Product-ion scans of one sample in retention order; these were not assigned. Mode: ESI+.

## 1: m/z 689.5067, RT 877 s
689.507 = 1000; 103.061 = 101; 231.248 = 86; 536.986 = 52; 177.110 = 50; 487.269 = 50; 404.297 = 46; 389.272 = 44; 199.120 = 44; 577.522 = 37; 133.087 = 29; 309.201 = 23; 644.454 = 22; 232.206 = 21; 403.291 = 20; 85.102 = 19; 621.616 = 19; 89.059 = 16; 613.972 = 15; 152.115 = 10

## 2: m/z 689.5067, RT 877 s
403.291 = 1000; 689.507 = 809; 57.034 = 121; 405.244 = 90; 89.062 = 72; 577.520 = 60; 389.276 = 59; 183.116 = 56; 405.304 = 53; 404.286 = 53; 434.326 = 47; 136.036 = 38; 404.306 = 35

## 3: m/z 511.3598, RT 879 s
511.362 = 1000; 283.264 = 67; 256.263 = 45; 268.262 = 44; 73.066 = 34; 133.085 = 33; 155.010 = 24; 227.173 = 24; 80.947 = 21; 470.842 = 20; 274.274 = 19; 455.232 = 16; 154.121 = 14; 495.361 = 14; 450.150 = 14; 285.271 = 13; 269.263 = 12; 237.114 = 12; 305.073 = 9; 395.187 = 8; 494.416 = 8; 228.231 = 7; 343.175 = 5

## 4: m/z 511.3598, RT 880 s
511.361 = 1000; 256.264 = 146; 283.263 = 121; 57.070 = 47; 89.058 = 42; 115.121 = 40; 327.003 = 26; 468.053 = 24; 311.296 = 21; 455.008 = 20; 268.263 = 20; 453.733 = 16; 210.115 = 14; 493.798 = 14; 227.181 = 12; 405.256 = 12; 312.302 = 9; 226.180 = 8

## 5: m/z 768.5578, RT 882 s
768.561 = 1000; 89.059 = 168; 124.081 = 145; 281.254 = 122; 588.497 = 69; 685.498 = 67; 672.492 = 59; 514.339 = 48; 308.079 = 47; 474.363 = 42; 59.051 = 32; 309.207 = 21

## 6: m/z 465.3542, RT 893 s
151.111 = 1000; 246.096 = 846; 59.050 = 754; 287.036 = 567; 215.165 = 470; 284.352 = 349; 145.103 = 334; 59.070 = 48

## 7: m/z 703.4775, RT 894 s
703.476 = 1000; 531.367 = 614; 405.227 = 526; 109.100 = 260; 532.365 = 242; 438.420 = 193; 87.045 = 189; 89.062 = 161; 163.149 = 151; 136.038 = 143; 57.071 = 126; 229.147 = 109; 337.275 = 102; 83.088 = 93; 251.183 = 93; 73.066 = 93; 321.246 = 91; 131.072 = 73; 688.154 = 72; 295.061 = 52; 533.368 = 48; 235.128 = 45; 611.432 = 44; 175.112 = 34; 209.104 = 30; 111.116 = 20; 534.365 = 19

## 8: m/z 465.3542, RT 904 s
85.102 = 1000; 161.114 = 678; 94.072 = 496; 188.146 = 482; 357.023 = 326; 243.188 = 122; 175.017 = 63

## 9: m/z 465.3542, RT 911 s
135.080 = 1000; 89.059 = 805; 449.106 = 723; 71.083 = 647; 135.116 = 628; 438.227 = 601; 198.963 = 419; 337.239 = 408; 449.260 = 350; 254.245 = 344; 263.991 = 335; 336.160 = 321; 284.268 = 311; 210.970 = 302; 104.044 = 300; 214.250 = 275; 251.131 = 254; 368.153 = 199; 291.788 = 156; 240.141 = 134; 83.086 = 110

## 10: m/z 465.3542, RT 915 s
349.186 = 1000; 380.391 = 979; 175.151 = 728; 338.131 = 448; 173.130 = 277; 298.351 = 150; 349.225 = 68

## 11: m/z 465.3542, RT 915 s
132.045 = 1000; 95.087 = 841; 176.995 = 795; 170.188 = 390; 174.935 = 279; 284.259 = 201; 57.069 = 168

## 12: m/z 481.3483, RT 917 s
113.020 = 1000; 59.059 = 872; 56.050 = 859; 61.027 = 816; 481.342 = 717; 370.223 = 677; 179.067 = 644; 283.256 = 601; 369.223 = 546; 294.825 = 414; 367.798 = 376; 278.814 = 340; 143.916 = 314; 312.325 = 308; 239.140 = 294; 198.052 = 245; 437.186 = 186; 89.058 = 142; 85.099 = 138; 277.801 = 107; 271.273 = 63

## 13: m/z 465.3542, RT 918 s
57.070 = 1000; 98.082 = 508; 395.233 = 247; 109.026 = 208; 166.007 = 135; 288.102 = 128; 133.003 = 127; 174.137 = 102; 424.394 = 81

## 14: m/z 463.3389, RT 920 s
463.339 = 1000; 337.235 = 247; 338.237 = 86; 128.117 = 35; 127.112 = 32; 359.143 = 23; 447.360 = 16; 88.075 = 15; 240.228 = 9; 347.289 = 8; 149.021 = 8

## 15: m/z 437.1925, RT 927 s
202.852 = 1000; 437.191 = 689; 226.214 = 626; 93.068 = 489; 185.007 = 349; 59.048 = 304; 199.149 = 257; 247.154 = 211; 119.084 = 193; 107.086 = 122; 328.138 = 89; 226.247 = 44

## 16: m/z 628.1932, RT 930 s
355.071 = 1000; 371.102 = 694; 223.064 = 438; 372.103 = 404; 356.071 = 345; 297.083 = 226; 373.100 = 220; 429.091 = 218; 73.047 = 168; 357.068 = 154; 267.001 = 138; 281.052 = 129; 224.066 = 107; 225.063 = 88; 447.120 = 85; 430.089 = 73; 446.121 = 71; 341.022 = 61; 374.103 = 60; 358.066 = 49; 431.088 = 49; 298.081 = 46; 167.055 = 44; 133.086 = 44; 207.035 = 43; 445.120 = 42; 432.089 = 39; 343.016 = 35; 221.086 = 33

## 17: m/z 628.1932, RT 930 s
73.047 = 1000; 267.000 = 535; 207.034 = 369; 281.052 = 319; 223.065 = 268; 355.071 = 224; 341.019 = 223; 282.050 = 167; 267.999 = 156; 356.072 = 125; 357.067 = 124; 268.998 = 98; 342.020 = 93; 224.064 = 87; 147.067 = 80; 74.047 = 74; 225.063 = 71; 283.049 = 57; 149.046 = 54; 208.033 = 54; 324.988 = 53; 343.014 = 39; 100.113 = 34

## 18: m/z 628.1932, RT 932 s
73.047 = 1000; 266.998 = 414; 355.071 = 347; 207.032 = 296; 223.063 = 212; 267.999 = 188; 281.052 = 155; 147.067 = 105; 356.069 = 95; 74.051 = 81; 209.032 = 71; 341.016 = 62; 283.043 = 58; 149.043 = 54; 208.035 = 52; 268.996 = 47; 81.070 = 47; 75.043 = 39; 225.059 = 38; 148.063 = 36; 282.053 = 35; 232.217 = 35; 372.105 = 33; 221.080 = 33; 357.068 = 31; 371.102 = 30

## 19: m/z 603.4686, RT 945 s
603.470 = 1000; 291.166 = 121; 263.166 = 91; 299.233 = 76; 275.175 = 63; 577.297 = 52; 133.084 = 50; 67.015 = 49; 89.061 = 48; 191.093 = 32; 382.166 = 27; 292.168 = 23; 366.122 = 18; 331.116 = 17; 177.828 = 17; 207.209 = 15; 537.028 = 15; 543.433 = 12; 534.486 = 11; 476.226 = 11; 383.297 = 10; 471.898 = 9; 505.416 = 8; 115.077 = 6; 319.198 = 6; 354.298 = 5

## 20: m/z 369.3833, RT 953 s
158.193 = 1000; 186.224 = 570; 57.071 = 349; 85.102 = 242; 71.087 = 169; 129.056 = 129; 111.046 = 81; 101.061 = 77; 159.197 = 63; 187.228 = 52; 116.070 = 50; 88.076 = 44; 89.057 = 41; 267.002 = 37; 124.083 = 33; 201.197 = 31

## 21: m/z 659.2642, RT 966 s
659.266 = 1000; 71.085 = 284; 330.201 = 122; 565.253 = 76; 220.213 = 76; 265.165 = 69; 621.313 = 65; 421.097 = 40; 652.958 = 36; 296.198 = 29; 177.108 = 28; 441.451 = 27; 654.464 = 25; 309.184 = 16; 644.428 = 11

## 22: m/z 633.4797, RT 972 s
633.480 = 1000; 85.101 = 219; 493.425 = 161; 133.084 = 144; 89.061 = 130; 253.160 = 129; 466.122 = 99; 308.152 = 89; 321.177 = 77; 382.337 = 75; 329.174 = 66; 575.466 = 51; 91.025 = 45; 341.210 = 44; 382.358 = 40; 353.215 = 39; 306.180 = 35; 349.207 = 34; 384.410 = 30; 103.037 = 25; 174.126 = 13; 628.839 = 13; 535.181 = 8

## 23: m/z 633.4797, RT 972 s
81.071 = 1000; 311.252 = 486; 85.101 = 405; 87.046 = 399; 312.295 = 348; 193.082 = 347; 95.084 = 321; 166.162 = 296; 311.294 = 290; 143.083 = 231; 96.922 = 215; 264.147 = 205; 328.226 = 141; 133.103 = 137; 100.078 = 125; 259.231 = 103; 215.141 = 100; 514.166 = 88; 239.184 = 86; 256.187 = 81; 368.198 = 75; 238.175 = 71; 321.175 = 69; 296.233 = 67; 337.022 = 62

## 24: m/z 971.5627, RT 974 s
971.567 = 1000; 598.251 = 11; 953.848 = 10; 835.603 = 10; 898.513 = 6

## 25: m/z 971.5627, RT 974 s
971.566 = 1000; 90.065 = 20; 438.178 = 19; 950.924 = 18; 441.202 = 17; 926.524 = 11; 529.384 = 10; 926.144 = 10; 858.453 = 10; 693.377 = 10; 828.637 = 9; 475.297 = 8; 289.290 = 8; 888.505 = 8; 490.392 = 5

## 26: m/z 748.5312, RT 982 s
748.541 = 1000; 710.984 = 88; 295.705 = 70; 659.447 = 37; 730.531 = 31; 684.651 = 30; 586.492 = 22; 480.280 = 14; 662.346 = 8; 570.499 = 6

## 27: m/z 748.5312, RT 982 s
748.540 = 1000; 319.246 = 495; 67.056 = 423; 497.329 = 389; 318.242 = 368; 156.042 = 338; 496.324 = 285; 185.043 = 279; 157.047 = 274; 135.120 = 175; 84.017 = 161; 482.237 = 147; 280.195 = 134; 302.876 = 112; 113.062 = 105; 534.299 = 98; 730.531 = 95; 366.120 = 73; 173.051 = 57; 318.791 = 57

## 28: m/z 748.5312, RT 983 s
748.529 = 1000; 318.242 = 423; 203.051 = 407; 354.240 = 402; 68.995 = 397; 157.045 = 377; 497.334 = 346; 204.054 = 278; 88.075 = 269; 185.041 = 211; 300.230 = 187; 207.074 = 133; 731.522 = 131; 370.269 = 120; 127.087 = 120; 298.089 = 119; 218.077 = 106; 177.113 = 93; 574.266 = 86; 568.157 = 86; 319.241 = 65; 298.126 = 59; 498.456 = 58; 324.103 = 16

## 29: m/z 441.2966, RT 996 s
441.295 = 1000; 387.114 = 331; 111.116 = 290; 427.310 = 246; 80.054 = 240; 221.134 = 209; 103.075 = 162; 315.157 = 139; 369.794 = 98; 223.114 = 94; 363.207 = 68; 330.117 = 62; 85.099 = 57; 298.167 = 47; 133.087 = 39; 273.089 = 26; 427.367 = 13

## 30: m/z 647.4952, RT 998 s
647.502 = 1000; 335.195 = 47; 382.334 = 34; 311.298 = 27; 336.200 = 26; 363.227 = 20; 266.177 = 20; 601.856 = 19; 270.206 = 18; 341.243 = 18; 131.084 = 15; 226.179 = 14; 307.231 = 11; 526.535 = 10; 207.103 = 9; 267.183 = 8; 369.205 = 6; 383.128 = 6; 443.737 = 6

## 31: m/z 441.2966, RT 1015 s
441.295 = 1000; 315.155 = 124; 341.017 = 49; 119.084 = 49; 316.162 = 40; 221.136 = 31; 73.045 = 21; 127.038 = 20; 228.135 = 14; 414.124 = 12; 331.034 = 11; 395.064 = 11; 424.720 = 10; 387.128 = 9; 147.064 = 9; 273.164 = 8

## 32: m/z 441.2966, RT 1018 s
441.293 = 1000; 315.154 = 177; 133.083 = 44; 129.056 = 31; 171.146 = 31; 352.176 = 29; 138.096 = 27; 73.046 = 26; 317.157 = 24; 277.085 = 21; 316.160 = 19; 171.002 = 15; 87.042 = 10; 316.362 = 8; 369.798 = 7

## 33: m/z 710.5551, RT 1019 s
710.548 = 1000; 530.486 = 994; 276.266 = 734; 277.268 = 428; 531.492 = 428; 532.498 = 373; 259.240 = 270; 368.312 = 264; 533.506 = 194; 145.048 = 177; 548.495 = 165; 549.501 = 146; 550.507 = 131; 294.277 = 123; 115.109 = 118; 272.256 = 114; 83.085 = 113; 57.069 = 100; 369.318 = 96; 55.053 = 89; 613.471 = 73; 116.080 = 72; 518.487 = 70; 135.118 = 61; 96.078 = 59; 71.085 = 58; 188.143 = 54; 350.303 = 52; 668.409 = 50; 278.253 = 49; 342.205 = 48; 653.352 = 47; 147.117 = 46; 695.391 = 45; 520.496 = 43; 217.189 = 40

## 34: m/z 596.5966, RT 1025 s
596.595 = 1000; 283.260 = 55; 312.323 = 53; 311.292 = 44; 71.084 = 35; 576.496 = 32; 133.084 = 22; 85.064 = 22; 355.214 = 18; 284.267 = 18; 70.066 = 17; 354.300 = 17; 340.356 = 16; 525.425 = 15; 223.061 = 14; 95.084 = 14; 284.293 = 12; 89.057 = 12; 58.072 = 12; 415.257 = 9; 177.112 = 9; 580.542 = 9; 341.354 = 8; 326.213 = 7; 270.279 = 7; 88.076 = 6

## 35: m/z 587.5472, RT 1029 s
587.545 = 1000; 571.522 = 31; 489.357 = 23; 572.448 = 15; 90.979 = 12; 438.196 = 9; 179.104 = 7

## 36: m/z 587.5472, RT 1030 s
177.114 = 1000; 97.100 = 718; 87.028 = 558; 71.087 = 484; 521.297 = 438; 395.218 = 246; 135.120 = 210; 179.067 = 179

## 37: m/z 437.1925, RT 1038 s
437.197 = 1000; 163.111 = 37; 315.161 = 32; 185.117 = 27; 177.115 = 26; 407.186 = 22; 309.198 = 21; 89.059 = 16; 197.153 = 14; 303.117 = 7; 377.192 = 6; 228.158 = 6; 171.005 = 6

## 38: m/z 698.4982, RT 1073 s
119.085 = 1000; 385.292 = 411; 519.368 = 286; 653.438 = 182; 239.235 = 169; 698.495 = 156; 257.245 = 145; 476.755 = 138; 520.368 = 129; 386.298 = 121; 521.367 = 115; 111.042 = 91; 367.286 = 91; 136.082 = 90; 133.061 = 77; 654.439 = 75; 240.241 = 67; 83.047 = 67; 199.110 = 63; 84.086 = 59; 501.350 = 58; 123.114 = 55; 659.286 = 53; 414.218 = 50; 502.824 = 44; 224.060 = 44; 57.070 = 42; 383.240 = 41; 656.453 = 40; 387.303 = 38; 221.135 = 31; 663.478 = 30; 445.302 = 30

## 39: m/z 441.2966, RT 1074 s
441.302 = 1000; 326.093 = 100; 315.161 = 94; 324.234 = 67; 315.178 = 66; 83.086 = 53; 353.067 = 52; 367.808 = 37; 195.126 = 33; 290.216 = 32; 230.250 = 26; 387.124 = 20; 399.122 = 18

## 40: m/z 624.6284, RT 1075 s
624.635 = 1000; 340.362 = 128; 89.062 = 125; 177.116 = 70; 174.130 = 55; 56.057 = 50; 339.245 = 44; 335.124 = 43; 341.366 = 42; 311.298 = 41; 88.075 = 39; 225.256 = 34; 132.964 = 33; 113.133 = 32; 446.394 = 30; 357.342 = 24; 221.141 = 23; 439.207 = 19; 69.071 = 18; 341.242 = 17; 384.271 = 13; 515.360 = 12; 312.291 = 10; 155.106 = 9; 607.511 = 9; 513.752 = 9; 356.356 = 8; 535.522 = 7; 91.078 = 7; 611.183 = 5

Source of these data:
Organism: Tolypocladium inflatum
Instrument: 6545 Q-TOF LC/MS
Preparation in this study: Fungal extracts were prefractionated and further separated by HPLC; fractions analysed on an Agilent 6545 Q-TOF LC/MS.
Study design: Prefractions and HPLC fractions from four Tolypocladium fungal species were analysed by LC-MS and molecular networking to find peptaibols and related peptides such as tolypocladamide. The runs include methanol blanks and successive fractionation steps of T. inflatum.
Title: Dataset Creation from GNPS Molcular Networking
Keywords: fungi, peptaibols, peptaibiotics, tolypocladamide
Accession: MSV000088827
